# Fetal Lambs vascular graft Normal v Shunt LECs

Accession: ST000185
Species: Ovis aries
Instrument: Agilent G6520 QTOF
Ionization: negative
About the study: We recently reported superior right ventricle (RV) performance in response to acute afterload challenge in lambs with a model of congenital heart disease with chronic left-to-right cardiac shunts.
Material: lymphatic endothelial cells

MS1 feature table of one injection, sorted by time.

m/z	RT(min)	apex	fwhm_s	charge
424.836	0.61	9.7e2	10	-
444.933	0.61	9.1e2	33	-
194.936	0.65	1.1e3	13	-
194.881	0.66	2.0e3	24	-
994.029	0.66	1.2e3	23	-
277.201	0.68	1.3e3	22	-
181.001	0.68	1.2e3	56	-
548.960	0.68	8.8e2	22	-
303.987	0.70	1.0e3	13	-
482.942	0.70	9.7e2	16	-
363.008	0.70	9.7e2	48	-
486.943	0.71	1.1e3	34	-
297.151	0.71	9.2e2	31	-
235.182	0.71	8.9e2	17	-
220.922	0.73	1.4e3	10	-
460.907	0.73	1.0e3	20	-
241.970	0.73	9.3e2	20	-
339.200	0.75	1.2e3	63	-
247.059	0.75	1.1e3	17	-
352.844	0.75	9.5e2	7	-
440.849	0.76	1.0e3	11	-
177.042	0.78	1.1e3	34	-
422.846	0.78	9.7e2	10	-
164.999	0.80	1.1e3	6	-
256.897	0.81	1.4e3	78	-
434.885	0.81	1.2e3	17	-
365.017	0.81	1.1e3	40	-
186.966	0.81	1.1e3	9	-
908.048	0.81	1.0e3	8	-
252.905	0.83	1.2e3	9	-
396.843	0.83	1.0e3	12	-
1008.031	0.85	1.2e3	10	-
305.218	0.86	1.8e3	27	-
233.043	0.86	1.7e3	49	-
412.846	0.86	1.3e3	21	-
189.004	0.88	1.0e3	32	-
406.869	0.88	9.7e2	19	-
121.034	0.90	2.0e3	54	-
445.192	0.90	1.5e3	20	-
247.056	0.90	1.2e3	38	-
269.247	0.90	1.1e3	47	-
184.961	0.90	1.0e3	43	-
297.243	0.90	9.8e2	12	-
241.215	0.91	1.1e3	35	-
194.884	0.93	1.8e3	8	-
249.974	0.93	1.1e3	72	-
241.973	0.93	9.7e2	16	-
194.881	0.95	1.8e3	28	-
165.003	0.95	1.3e3	10	-
223.024	0.96	8.9e2	22	-
277.201	1.01	1.3e3	6	-
484.942	1.01	1.1e3	11	-
116.072	1.03	1.2e3	41	-
293.189	1.05	1.2e3	41	-
208.071	1.05	1.1e3	64	-
186.963	1.05	1.0e3	9	-
164.999	1.08	1.2e3	8	-
222.027	1.08	1.0e3	40	-
544.970	1.08	9.0e2	6	-
336.970	1.11	9.7e2	6	-
194.934	1.13	1.3e3	11	-
434.876	1.13	1.2e3	10	-
402.979	1.13	1.0e3	7	-
280.992	1.15	1.2e3	5	-
220.926	1.15	1.0e3	7	-
783.004	1.15	9.5e2	38	-
323.012	1.16	1.5e3	24	-
396.844	1.16	1.0e3	28	-
186.966	1.16	9.7e2	8	-
284.268	1.20	1.7e3	43	-
486.945	1.20	1.1e3	9	-
130.993	1.21	9.4e2	44	-
486.936	1.21	8.9e2	21	-
135.970	1.23	1.3e3	85	-
208.068	1.25	1.1e3	18	-
484.934	1.25	9.9e2	18	-
218.924	1.26	1.5e3	7	-
241.218	1.26	1.1e3	24	-
185.152	1.26	1.0e3	16	-
137.036	1.26	9.8e2	27	-
174.954	1.26	9.1e2	18	-
230.989	1.26	9.0e2	19	-
203.008	1.28	2.1e3	7	-
254.900	1.28	2.0e3	42	-
171.102	1.28	1.3e3	25	-
414.819	1.28	1.2e3	6	-
136.870	1.28	1.2e3	9	-
249.151	1.28	1.1e3	19	-
136.936	1.30	1.5e3	34	-
908.052	1.30	1.3e3	69	-
416.809	1.30	9.6e2	24	-
394.847	1.30	9.2e2	38	-
445.189	1.31	1.4e3	12	-
122.967	1.31	1.3e3	22	-
969.008	1.31	1.2e3	8	-
544.962	1.31	9.5e2	25	-
496.890	1.31	8.9e2	6	-
293.187	1.33	1.3e3	11	-
412.841	1.33	1.3e3	22	-
440.855	1.33	1.2e3	37	-
780.030	1.33	1.0e3	78	-
1006.023	1.33	1.0e3	60	-
414.825	1.33	9.2e2	7	-
297.152	1.33	9.1e2	28	-
264.929	1.35	1.0e3	34	-
161.002	1.35	9.7e2	29	-
223.955	1.35	9.1e2	9	-
177.042	1.35	8.9e2	14	-
194.935	1.38	1.2e3	15	-
295.225	1.38	1.0e3	10	-
250.021	1.38	1.0e3	10	-
444.933	1.38	9.7e2	6	-
226.952	1.38	9.0e2	10	-
235.181	1.40	9.8e2	37	-
232.924	1.41	1.9e3	38	-
305.220	1.41	1.8e3	12	1
199.169	1.41	1.8e3	18	-
285.096	1.41	9.2e2	9	-
293.193	1.41	9.1e2	5	-
1008.022	1.43	1.4e3	65	-
402.974	1.43	1.1e3	58	-
297.244	1.43	1.0e3	10	-
223.021	1.43	9.8e2	31	-
196.876	1.45	1.8e3	51	-
285.101	1.45	9.8e2	10	-
121.035	1.46	1.7e3	16	-
277.203	1.46	1.4e3	13	-
323.009	1.46	1.3e3	10	-
424.842	1.46	1.2e3	8	-
136.872	1.46	1.1e3	35	-
241.215	1.46	1.1e3	11	-
276.947	1.48	2.2e3	67	-
220.923	1.48	1.7e3	20	-
252.902	1.48	1.6e3	36	-
286.973	1.48	1.2e3	9	-
291.199	1.50	2.0e3	27	-
196.877	1.50	1.9e3	6	-
436.863	1.50	1.7e3	21	-
807.989	1.50	1.3e3	51	-
727.991	1.50	8.8e2	58	-
173.957	1.50	8.8e2	13	-
301.214	1.51	1.1e3	13	-
348.839	1.51	1.1e3	18	-
269.250	1.51	9.3e2	9	-
122.972	1.60	1.3e3	8	-
116.076	1.60	9.7e2	8	-
532.936	1.63	1.1e3	6	-
493.046	1.63	9.0e2	8	-
484.941	1.66	1.4e3	8	-
546.954	1.66	1.0e3	6	-
475.029	1.66	8.8e2	6	-
361.010	1.68	1.4e3	7	-
544.967	1.68	1.2e3	13	-
470.902	1.68	1.1e3	5	-
241.219	1.68	8.9e2	6	-
276.947	1.70	2.0e3	7	-
311.168	1.70	1.9e3	10	-
304.985	1.70	1.8e3	5	-
417.319	1.70	1.8e3	8	-
410.858	1.70	1.6e3	5	-
691.974	1.70	1.2e3	31	-
1032.986	1.70	1.0e3	10	-
339.199	1.70	9.1e2	7	-
130.992	1.70	8.9e2	6	-
291.200	1.71	1.8e3	6	-
182.965	1.71	1.8e3	8	-
265.148	1.71	1.8e3	9	-
305.219	1.71	1.8e3	9	-
201.111	1.71	1.7e3	8	-
227.201	1.71	1.7e3	14	-
192.882	1.71	1.7e3	7	-
218.923	1.71	1.5e3	6	-
445.186	1.71	1.3e3	11	-
994.027	1.71	1.2e3	8	-
254.899	1.71	1.2e3	6	-
969.004	1.71	1.2e3	23	-
223.025	1.71	1.2e3	6	-
293.187	1.71	1.0e3	9	-
406.865	1.71	1.0e3	4	-
295.225	1.71	9.7e2	8	-
187.008	1.73	2.0e3	8	-
194.879	1.73	2.0e3	4	-
256.237	1.73	1.9e3	12	-
408.860	1.73	1.8e3	6	-
978.976	1.73	1.5e3	8	-
278.943	1.73	1.4e3	5	-
216.923	1.73	1.3e3	7	-
171.101	1.73	1.3e3	8	-
319.231	1.73	1.3e3	6	-
277.201	1.73	1.0e3	10	-
855.978	1.73	1.0e3	9	-
184.962	1.73	9.0e2	8	-
199.170	1.75	1.7e3	10	-
196.874	1.75	1.5e3	6	-
1008.024	1.75	1.1e3	9	-
323.003	1.75	1.0e3	5	-
440.853	1.75	9.7e2	7	-
365.016	1.75	9.1e2	6	-
780.028	1.76	1.0e3	13	-
233.044	1.78	2.0e3	16	-
247.050	1.80	1.7e3	12	-
159.014	1.83	1.2e3	14	-
402.791	1.83	1.2e3	8	-
61.989	1.83	8.9e2	22	-
400.795	1.85	1.4e3	11	-
412.817	1.85	1.1e3	10	-
172.827	1.85	1.0e3	7	-
136.936	1.86	2.0e3	13	-
410.821	1.86	1.2e3	6	-
236.992	1.86	1.1e3	15	-
766.011	1.86	1.0e3	19	-
253.021	1.86	9.9e2	7	-
232.923	1.88	2.1e3	12	1
170.832	1.88	1.3e3	18	-
138.869	1.88	9.7e2	42	-
607.381	1.88	8.8e2	11	-
122.967	1.90	2.1e3	17	-
188.940	1.90	2.0e3	16	-
398.806	1.90	1.1e3	9	-
156.948	1.90	9.7e2	16	-
174.957	1.90	9.2e2	21	-
178.979	1.91	2.3e3	5	-
173.957	1.91	9.3e2	17	-
136.872	1.93	1.6e3	28	-
135.971	1.93	9.8e2	11	-
406.834	1.93	9.5e2	8	-
134.875	1.95	1.2e3	32	-
402.788	1.95	1.1e3	6	-
706.993	1.96	1.5e3	28	-
134.972	1.96	1.0e3	14	-
580.263	1.96	9.2e2	10	-
287.054	1.96	9.0e2	5	-
581.360	1.98	1.2e3	13	-
416.270	1.98	1.2e3	10	-
434.296	1.98	9.8e2	11	-
459.302	1.98	8.8e2	8	-
599.526	2.00	1.4e3	9	-
121.029	2.00	1.3e3	16	-
173.026	2.00	1.0e3	10	-
595.540	2.01	1.9e3	14	1
609.553	2.01	1.6e3	8	-
398.834	2.01	1.5e3	13	-
392.844	2.01	1.5e3	6	-
651.604	2.01	1.2e3	10	-
581.525	2.01	1.1e3	10	-
186.973	2.03	1.1e3	9	-
396.842	2.05	1.9e3	17	-
412.341	2.05	1.7e3	10	-
165.039	2.05	1.5e3	16	-
591.582	2.05	1.3e3	12	-
410.847	2.05	1.1e3	5	-
390.809	2.05	1.1e3	4	-
430.052	2.05	1.0e3	6	-
406.859	2.05	9.6e2	7	-
265.148	2.05	9.2e2	6	-
389.288	2.06	1.9e3	20	-
263.036	2.06	1.8e3	11	-
253.092	2.06	1.8e3	16	-
1040.038	2.06	1.5e3	33	-
166.061	2.06	1.1e3	24	-
908.051	2.06	1.1e3	42	-
219.175	2.08	2.0e3	15	-
394.841	2.08	1.5e3	13	-
394.367	2.08	1.5e3	14	-
297.047	2.08	1.2e3	12	-
225.008	2.08	1.0e3	7	-
348.319	2.08	9.9e2	7	-
227.199	2.10	1.7e3	17	-
1175.772	2.10	1.3e3	9	1
536.522	2.10	1.1e3	16	-
421.131	2.10	1.0e3	7	-
427.355	2.10	1.0e3	18	-
435.956	2.10	9.7e2	13	-
375.274	2.10	9.3e2	6	-
348.324	2.10	9.1e2	12	-
453.158	2.10	8.9e2	13	-
364.359	2.11	2.1e3	14	-
445.184	2.11	1.7e3	10	-
224.142	2.11	1.5e3	13	-
394.845	2.11	1.5e3	25	-
444.059	2.11	1.3e3	17	-
581.947	2.11	1.2e3	20	-
408.978	2.11	1.1e3	12	-
441.244	2.11	9.9e2	22	-
569.028	2.11	9.4e2	9	-
307.192	2.11	9.0e2	15	-
581.352	2.11	8.8e2	10	-
334.311	2.13	2.3e3	15	-
564.341	2.13	2.3e3	18	1
388.814	2.13	2.2e3	19	-
553.010	2.13	2.1e3	16	-
420.999	2.13	2.1e3	16	-
598.903	2.13	2.0e3	14	-
521.051	2.13	2.0e3	14	-
364.355	2.13	2.0e3	14	-
519.048	2.13	1.7e3	14	-
506.879	2.13	1.7e3	5	-
418.323	2.13	1.6e3	16	-
624.935	2.13	1.5e3	13	-
471.079	2.13	1.5e3	17	-
537.015	2.13	1.5e3	15	-
606.948	2.13	1.5e3	9	-
510.014	2.13	1.5e3	8	-
415.299	2.13	1.4e3	13	-
61.990	2.13	1.2e3	14	-
896.016	2.13	1.1e3	47	-
556.327	2.13	1.1e3	13	-
310.311	2.13	1.1e3	12	-
80.975	2.13	1.0e3	12	-
382.232	2.13	9.8e2	13	-
604.985	2.13	9.6e2	22	-
461.322	2.13	9.4e2	13	-
493.251	2.13	9.0e2	19	-
608.929	2.15	2.4e3	14	1
490.921	2.15	2.2e3	15	-
473.079	2.15	2.2e3	13	-
352.853	2.15	2.1e3	14	-
413.039	2.15	2.0e3	11	-
538.904	2.15	1.8e3	12	-
554.345	2.15	1.8e3	10	-
522.894	2.15	1.7e3	16	-
369.029	2.15	1.5e3	14	-
622.939	2.15	1.5e3	12	-
626.929	2.15	1.4e3	13	-
508.870	2.15	1.4e3	11	-
614.905	2.15	1.4e3	12	-
571.005	2.15	1.3e3	9	-
383.046	2.15	1.3e3	14	-
578.344	2.15	1.2e3	13	-
395.241	2.15	1.2e3	10	-
435.951	2.15	1.0e3	14	-
570.876	2.15	1.0e3	12	-
422.985	2.15	9.9e2	7	-
384.822	2.15	9.5e2	10	-
602.986	2.15	9.3e2	9	-
265.144	2.15	9.2e2	7	-
584.890	2.16	2.4e3	11	-
354.855	2.16	1.9e3	14	-
352.857	2.16	1.7e3	12	-
432.041	2.16	1.6e3	14	-
240.065	2.16	1.3e3	13	-
455.078	2.16	1.2e3	13	-
428.127	2.16	1.2e3	16	-
600.898	2.16	1.1e3	9	-
90.986	2.16	1.0e3	21	-
356.856	2.16	1.0e3	23	-
398.842	2.16	9.9e2	16	-
271.008	2.18	1.7e3	15	-
421.137	2.18	1.6e3	7	-
191.057	2.18	1.4e3	11	-
586.963	2.18	1.4e3	10	-
476.036	2.18	1.1e3	13	-
293.188	2.18	8.9e2	11	-
386.818	2.20	2.0e3	18	-
390.813	2.20	1.5e3	17	-
241.216	2.20	1.3e3	63	-
551.926	2.20	1.3e3	14	-
473.910	2.20	1.1e3	11	-
580.331	2.20	1.1e3	6	-
452.088	2.20	1.1e3	10	-
356.849	2.20	1.1e3	15	-
367.210	2.20	9.1e2	5	-
164.999	2.20	9.1e2	13	-
373.109	2.20	8.8e2	6	-
435.150	2.21	1.6e3	16	-
827.988	2.21	1.1e3	46	-
284.088	2.21	9.1e2	5	-
420.874	2.21	8.8e2	11	-
412.854	2.23	1.7e3	40	-
341.109	2.23	1.6e3	13	-
166.055	2.23	1.0e3	9	-
471.918	2.23	1.0e3	11	-
171.102	2.25	1.1e3	6	-
426.128	2.26	1.7e3	13	-
116.072	2.26	1.4e3	52	-
256.900	2.26	1.2e3	33	-
143.030	2.26	1.1e3	10	-
284.084	2.26	9.6e2	6	-
207.138	2.26	9.0e2	17	-
727.992	2.28	2.0e3	32	-
199.167	2.28	1.5e3	9	-
252.903	2.28	1.3e3	31	-
421.133	2.28	1.2e3	9	-
138.020	2.31	9.4e2	33	-
420.883	2.33	1.1e3	10	-
581.959	2.33	1.0e3	21	-
412.849	2.35	1.7e3	11	-
165.035	2.35	1.1e3	6	-
414.842	2.35	9.5e2	17	-
254.899	2.36	1.6e3	40	-
129.091	2.36	1.4e3	24	-
342.961	2.36	9.7e2	22	-
189.006	2.38	1.2e3	18	-
341.102	2.40	1.2e3	13	-
348.838	2.40	1.1e3	20	-
286.975	2.40	1.1e3	7	-
534.935	2.40	1.0e3	16	-
196.979	2.40	9.3e2	10	-
444.928	2.41	1.3e3	21	-
160.916	2.41	1.2e3	37	-
